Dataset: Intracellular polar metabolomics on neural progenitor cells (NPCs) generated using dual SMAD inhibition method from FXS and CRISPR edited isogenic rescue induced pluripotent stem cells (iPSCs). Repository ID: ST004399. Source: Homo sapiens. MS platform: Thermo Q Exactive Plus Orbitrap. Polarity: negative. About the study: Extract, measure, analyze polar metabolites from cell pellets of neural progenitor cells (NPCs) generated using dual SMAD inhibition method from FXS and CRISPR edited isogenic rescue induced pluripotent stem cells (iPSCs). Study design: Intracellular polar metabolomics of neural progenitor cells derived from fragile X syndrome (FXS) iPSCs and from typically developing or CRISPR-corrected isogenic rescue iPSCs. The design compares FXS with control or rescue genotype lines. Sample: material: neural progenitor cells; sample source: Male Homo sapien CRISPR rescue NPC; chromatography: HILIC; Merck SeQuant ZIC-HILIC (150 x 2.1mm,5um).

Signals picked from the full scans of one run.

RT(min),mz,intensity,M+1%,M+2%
9.02,132.056,9.4e5,-,-
9.05,94.979,1.6e7,-,-
9.05,134.046,1.4e7,-,-
9.05,87.007,5.4e6,-,-
9.05,426.023,4.0e6,10,11
9.05,175.024,3.9e6,7,-
9.05,133.013,2.5e6,-,-
9.07,147.029,1.4e7,6,1
9.07,129.018,5.8e6,-,-
9.07,168.990,4.8e6,-,-
9.07,135.029,2.8e6,-,-
9.07,101.023,2.0e6,-,-
9.07,113.023,1.5e6,-,-
9.07,210.028,1.1e6,-,-
9.09,112.050,3.0e6,5,-
9.10,606.075,2.8e7,20,5
9.12,78.958,4.6e6,-,-
9.12,302.534,1.3e6,21,-
9.14,134.046,1.4e7,-,-
9.14,361.018,4.5e6,10,3
9.14,338.989,4.4e6,6,2
9.14,246.968,3.0e6,2,3
9.14,202.072,2.6e6,10,-
9.14,398.956,1.9e6,9,8
9.14,379.029,1.8e6,9,3
9.14,174.946,1.1e6,-,-
9.14,99.007,9.4e5,-,-
9.14,228.957,9.1e5,5,5
9.17,209.030,1.7e6,7,-
9.17,324.946,9.7e5,-,-
9.19,191.019,7.2e6,8,2
9.19,106.040,3.2e6,-,-
9.19,278.034,2.1e6,9,5
9.19,85.028,1.3e6,-,-
9.19,75.007,9.2e5,-,-
9.21,101.023,1.1e7,-,-
9.21,129.018,6.4e6,-,-
9.21,111.008,1.5e6,-,-
9.26,76.969,4.6e6,-,-
9.29,134.046,1.5e7,-,-
9.29,78.958,3.9e6,-,-
9.31,145.013,2.4e7,6,1
9.36,78.958,1.5e7,-,-
9.36,106.040,6.2e6,-,-
9.36,107.035,4.7e6,5,-
9.36,132.056,1.9e6,9,-
9.36,109.039,1.6e6,5,4
9.36,145.051,1.5e6,-,-
9.36,83.024,1.0e6,-,-
9.41,140.011,3.5e7,2,1
9.41,135.029,4.9e6,4,-
9.41,261.029,1.5e6,6,4
9.41,281.031,1.4e6,4,2
9.41,229.012,2.0e6,5,2
9.43,161.045,7.1e6,-,-
9.45,125.023,2.8e6,-,-
9.45,115.002,2.4e6,-,-
9.45,124.039,1.1e6,-,-
9.48,78.958,8.1e7,0,-
9.48,237.989,4.9e6,3,2
9.48,174.946,3.1e6,-,-
9.48,158.924,2.2e6,-,-
9.48,113.023,1.5e6,-,-
9.48,98.972,9.7e5,-,-
9.48,219.978,9.4e5,1,-
9.50,134.046,1.6e7,-,-
9.50,254.913,2.2e6,-,-
9.50,236.903,1.6e6,-,-
9.50,145.051,1.6e6,-,-
9.50,135.944,1.5e6,-,-
9.50,334.880,1.8e6,9,4
9.52,96.968,1.5e8,0,-
9.52,78.958,8.5e7,0,1
9.52,194.946,4.3e7,0,2
9.52,176.935,4.1e7,-,-
9.52,89.023,3.4e6,-,-
9.52,292.924,2.7e6,-,-
9.55,414.846,4.1e6,5,2
9.57,134.016,5.7e6,-,-
9.57,512.823,1.2e6,7,5
9.57,96.965,9.4e5,-,-
9.58,259.022,1.9e6,-,-
9.60,210.007,2.4e6,7,4
9.60,71.012,1.7e6,-,-
9.62,133.013,1.3e8,-,-
9.62,115.002,1.7e7,5,1
9.62,89.023,4.3e6,-,-
9.62,135.017,1.4e6,-,-
9.62,221.060,2.8e6,-,-
9.64,78.958,5.5e7,-,-
9.64,161.045,8.9e6,-,-
9.64,145.051,1.6e6,-,-
9.67,107.035,4.4e6,-,-
9.67,140.011,3.1e6,-,-
9.67,132.056,1.7e6,-,-
9.69,179.055,3.3e6,7,-
9.69,460.053,2.6e6,16,12
9.69,168.990,1.7e6,-,-
9.70,480.983,1.3e6,12,4
9.71,78.958,4.8e7,-,-
9.71,113.023,1.9e6,-,-
9.74,125.023,2.9e6,-,-
9.74,445.054,2.2e6,12,3
9.79,134.046,1.4e7,-,-
9.79,161.045,7.7e6,-,-
9.81,101.023,1.4e6,-,-
9.83,78.958,2.6e7,-,-
9.86,96.968,2.7e7,-,-
9.86,328.937,8.8e5,-,-
9.88,135.029,2.1e7,4,1
9.88,145.051,1.9e6,-,-
9.88,132.056,1.9e6,-,-
9.88,83.024,1.3e6,-,-
9.88,196.012,1.1e6,-,-
9.88,91.029,9.2e5,-,-
9.91,207.014,3.1e6,8,-
9.93,78.958,1.2e7,-,-
9.95,565.048,3.1e7,17,5
9.95,125.023,2.7e6,-,-
9.96,625.935,1.4e6,25,17
9.98,505.989,2.7e7,12,3
9.98,527.958,1.2e7,26,15
9.98,545.969,2.4e6,21,15
9.98,516.974,1.1e6,35,-
10.00,263.475,3.9e6,24,-
10.00,426.023,1.5e6,10,3
10.02,134.046,2.4e7,-,-
10.02,402.995,4.0e6,10,3
10.07,106.040,6.3e6,-,-
10.10,132.029,2.4e6,5,-
10.10,175.035,2.1e6,8,-
10.17,259.022,1.5e6,7,3
10.19,109.039,1.6e6,-,-
10.19,121.040,9.8e5,-,-
10.20,443.017,3.3e6,15,3
10.20,461.028,1.8e6,16,-
10.22,401.061,5.4e6,12,-
10.24,303.084,6.3e7,12,2
10.24,94.979,1.1e7,-,-
10.24,184.985,4.2e6,-,-
10.24,146.045,1.4e6,-,-
10.24,285.073,3.0e7,12,2
10.24,489.077,5.2e6,16,-
10.24,607.175,3.1e6,25,6
10.31,106.040,7.2e6,7,3
10.31,161.045,6.6e6,-,-
10.31,89.023,2.4e6,-,-
10.31,109.039,1.7e6,-,-
10.31,91.029,1.1e6,-,-
10.31,121.051,9.3e5,-,-
10.31,148.051,9.3e5,-,-
10.31,157.051,8.7e5,-,-
10.31,134.035,8.7e5,-,-
10.31,118.040,8.7e5,-,-
10.41,78.958,3.9e6,-,-
10.41,135.944,1.1e6,-,-
10.41,271.057,2.1e6,11,2
10.43,94.979,1.4e7,-,-
10.43,107.035,5.1e6,-,-
10.43,289.068,3.4e6,10,2
10.43,174.946,3.0e6,-,-
10.43,125.023,2.4e6,-,-
10.43,132.056,2.1e6,-,-
10.43,145.051,1.9e6,-,-
10.45,133.013,4.2e6,-,-
10.48,168.980,2.2e7,4,4
10.50,234.914,2.4e6,-,-
10.50,252.924,2.1e6,-,-
10.50,312.891,1.7e6,-,-
10.50,195.007,1.4e6,-,-
10.57,109.039,1.4e6,-,-
10.57,165.040,1.1e6,7,-
10.60,78.958,5.7e6,-,-
10.60,236.023,3.4e6,6,6
10.60,172.957,2.6e6,-,-
10.60,154.946,9.8e5,-,-
10.62,94.979,1.6e7,-,-
10.65,166.974,3.2e6,4,-
10.65,226.942,1.1e6,-,-
10.65,322.930,8.7e5,-,-
10.67,244.952,2.1e6,4,4
10.69,88.987,1.4e6,-,-
10.72,246.062,1.8e6,10,2
10.72,228.051,9.8e5,-,-
10.72,95.979,9.3e5,-,-
10.72,124.039,9.2e5,-,-
10.72,306.077,1.6e6,-,-
10.72,275.089,8.9e5,10,2
10.74,132.056,1.1e6,-,-
10.74,109.040,1.1e6,-,-
10.75,611.146,5.6e6,24,9
10.75,305.069,9.4e5,24,-
10.77,94.979,1.7e7,-,-
10.77,134.046,1.5e7,-,-
10.77,161.045,7.4e6,-,-
10.77,125.023,2.7e6,-,-
10.77,261.073,2.4e6,11,3
10.77,111.008,9.9e5,-,-
10.79,247.057,5.2e6,9,2
10.79,229.046,2.6e6,8,3
